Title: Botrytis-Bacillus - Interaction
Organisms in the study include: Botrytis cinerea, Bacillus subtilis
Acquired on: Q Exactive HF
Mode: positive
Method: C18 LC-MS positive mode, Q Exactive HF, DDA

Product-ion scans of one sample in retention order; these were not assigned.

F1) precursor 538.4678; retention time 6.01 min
<mz_values>57.0707 74.0970 218.0517 303.3295</mz_values>
<intensity_values>12 100 31 7</intensity_values>

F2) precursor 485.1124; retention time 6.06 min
<mz_values>85.1002 120.9700 218.1125 218.7531 303.3218 485.1119</mz_values>
<intensity_values>4 4 4 18 6 100</intensity_values>

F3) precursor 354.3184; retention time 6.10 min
<mz_values>61.0111 71.0859 75.0265 77.0058 79.0215 93.0371 95.0163 107.0530 117.0731 131.0889 135.0836 218.0453 303.3379 313.2931</mz_values>
<intensity_values>61 17 22 29 75 65 100 12 54 49 15 75 11 12</intensity_values>

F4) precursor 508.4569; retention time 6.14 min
<mz_values>57.0705 74.0970 117.0111 123.9688 169.1048 201.9075 219.2425 219.2697 303.3319</mz_values>
<intensity_values>11 100 5 5 4 5 17 19 8</intensity_values>

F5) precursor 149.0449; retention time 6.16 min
<mz_values>75.0267 90.8872 91.0574 93.0369 93.0706 97.8812 121.0284 149.0448</mz_values>
<intensity_values>41 35 100 51 31 27 81 42</intensity_values>

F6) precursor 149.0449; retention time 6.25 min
<mz_values>52.9628 55.9255 65.0390 87.0299 89.1173 91.0579 121.0284 149.0446</mz_values>
<intensity_values>31 32 40 35 37 100 58 43</intensity_values>

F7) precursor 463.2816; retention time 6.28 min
<mz_values>70.0516 294.7622 355.2227 411.7179 463.2813</mz_values>
<intensity_values>4 4 24 5 100</intensity_values>

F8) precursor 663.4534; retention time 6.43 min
<mz_values>55.0285 57.0705 194.1891 251.0455 307.1110 327.0778 377.2199 383.1408 439.2030 495.1825 495.2658 551.3284 607.3913</mz_values>
<intensity_values>4 21 3 4 2 35 2 46 67 3 100 34 8</intensity_values>

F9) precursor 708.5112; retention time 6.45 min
<mz_values>50.0754 55.0284 57.0706 303.3178 303.3505 327.0772 342.8466 383.1414 439.2036 495.2656 551.3283 582.6300 607.3911 663.4541</mz_values>
<intensity_values>3 3 15 4 3 25 3 39 68 100 57 3 31 12</intensity_values>

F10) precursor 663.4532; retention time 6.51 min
<mz_values>55.0280 57.0706 147.1164 219.9191 251.0467 327.0780 383.1404 439.2032 495.2657 495.3523 551.3278 607.3913</mz_values>
<intensity_values>4 22 2 4 3 38 50 67 100 2 37 8</intensity_values>

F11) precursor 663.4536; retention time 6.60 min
<mz_values>57.0705 200.7721 327.0786 383.1416 439.2029 495.2661 528.1812 551.3258 594.3621 607.3866</mz_values>
<intensity_values>19 5 30 36 55 100 5 39 4 10</intensity_values>

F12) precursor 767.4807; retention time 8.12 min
<mz_values>71.9892 124.9376 176.9920 198.9744 207.2346 216.9849 248.8400 303.3380 423.1892 451.2163 475.2418 627.2958 674.5022 767.4818</mz_values>
<intensity_values>2 5 6 100 3 7 3 6 6 5 3 3 3 32</intensity_values>
